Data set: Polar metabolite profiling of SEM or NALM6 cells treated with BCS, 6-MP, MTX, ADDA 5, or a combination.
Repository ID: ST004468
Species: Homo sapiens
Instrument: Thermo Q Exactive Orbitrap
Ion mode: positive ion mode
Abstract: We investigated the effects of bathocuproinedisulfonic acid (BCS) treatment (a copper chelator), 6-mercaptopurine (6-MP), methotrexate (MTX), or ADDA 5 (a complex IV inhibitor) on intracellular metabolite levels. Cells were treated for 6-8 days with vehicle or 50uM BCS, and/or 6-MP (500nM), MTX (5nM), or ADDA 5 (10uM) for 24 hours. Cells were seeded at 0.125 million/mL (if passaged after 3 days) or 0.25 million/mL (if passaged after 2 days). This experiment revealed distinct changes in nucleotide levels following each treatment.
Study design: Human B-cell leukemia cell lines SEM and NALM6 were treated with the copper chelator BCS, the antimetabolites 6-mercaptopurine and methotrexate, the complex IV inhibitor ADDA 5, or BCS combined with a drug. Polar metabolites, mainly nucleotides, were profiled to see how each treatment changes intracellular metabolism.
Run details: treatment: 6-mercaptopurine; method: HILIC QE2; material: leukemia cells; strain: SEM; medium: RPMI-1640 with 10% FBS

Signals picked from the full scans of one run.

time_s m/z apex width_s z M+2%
168 197.092 3.1e6 38 - -
168 170.045 2.8e6 18 1 -
168 95.060 1.6e6 12 - -
169 294.054 3.3e6 28 1 -
169 554.107 1.6e6 47 1 -
169 188.055 1.4e6 21 - -
169 283.092 1.2e6 19 1 -
173 111.055 1.2e6 15 - -
176 79.021 9.6e6 4 - -
178 227.066 3.3e6 27 1 -
179 79.021 3.0e7 4 - -
181 256.093 4.4e6 22 1 -
181 212.055 2.3e6 31 1 -
182 155.082 2.2e7 18 1 -
182 183.077 5.7e6 12 1 -
182 201.087 1.8e6 10 - -
184 102.055 6.8e6 15 1 -
184 304.299 1.2e6 37 1 -
187 79.021 4.3e7 13 1 5
187 166.098 2.1e7 13 1 -
187 123.055 5.0e6 15 1 -
187 83.060 2.6e6 16 1 -
187 417.020 2.1e6 27 1 8
187 190.098 2.0e6 34 1 -
188 200.055 1.6e6 18 1 -
190 396.085 1.5e6 32 1 -
191 341.043 1.2e6 25 - -
194 214.071 1.3e6 88 - -
196 192.087 2.6e6 16 1 8
197 313.103 9.3e6 18 1 2
199 340.113 3.5e6 35 1 -
200 136.087 1.5e6 26 1 -
203 232.081 1.9e6 31 - -
206 445.108 2.0e6 45 1 -
207 166.098 1.6e7 13 - -
207 127.039 2.3e6 20 1 -
207 373.123 1.7e6 41 - -
207 139.087 1.5e6 19 1 -
210 482.905 1.3e6 39 - -
212 185.092 1.3e8 20 1 -
212 207.074 1.7e6 16 1 -
213 170.081 4.4e6 9 1 -
213 124.087 2.5e6 6 - -
215 288.071 1.3e6 17 - -
216 290.087 1.2e7 19 1 2
216 306.081 1.5e6 20 1 -
218 878.876 1.8e6 20 1 -
219 232.154 1.3e6 23 1 -
220 279.058 1.6e6 25 1 -
220 466.907 1.6e6 29 1 21
222 113.071 6.7e7 16 1 -
222 95.060 9.6e6 16 1 -
223 477.950 9.4e6 58 1 -
223 450.933 9.2e6 28 1 12
223 873.921 2.4e6 27 1 33
223 165.066 1.2e6 28 - -
225 359.108 2.4e6 23 1 -
225 131.034 1.2e6 13 - -
226 195.077 4.0e6 42 1 -
228 174.076 1.4e6 45 - -
229 168.066 2.1e6 20 1 -
229 127.087 1.7e6 25 - -
232 143.082 4.0e6 14 - -
232 171.076 2.0e6 35 - -
233 243.097 1.8e6 42 - -
233 479.945 1.6e6 52 1 -
236 410.940 3.8e6 49 1 -
238 445.978 1.3e8 66 1 12
238 343.113 1.9e7 39 - -
238 268.104 7.2e6 19 1 -
238 324.017 1.4e6 20 1 -
239 230.066 1.8e6 19 1 -
241 215.103 1.3e7 36 1 1
241 213.087 7.6e6 66 - -
242 232.081 9.0e6 17 1 1
242 172.060 6.9e6 20 1 -
242 335.106 3.2e6 48 1 -
242 344.117 3.1e6 38 - -
246 180.087 1.0e7 32 1 -
248 136.062 3.8e6 6 - -
248 104.071 1.8e6 27 1 -
249 301.103 3.3e6 26 1 -
251 259.081 1.7e6 59 - -
254 130.050 2.4e6 7 1 -
254 151.087 1.6e6 53 - -
254 186.076 1.3e6 49 1 -
257 258.080 1.5e7 61 - -
259 136.062 1.6e7 14 1 -
261 257.077 1.3e8 61 - -
261 143.082 1.6e7 20 1 1
261 113.071 4.0e6 9 - -
264 125.071 2.5e6 36 1 -
267 124.087 1.2e8 4 - -
267 81.045 1.3e6 6 - -
270 136.062 9.1e6 7 - -
272 204.087 2.2e6 30 1 -
274 117.085 7.5e6 16 1 -
278 120.081 1.2e6 7 - -
281 143.082 2.8e6 10 - -
283 278.087 1.2e6 19 - -
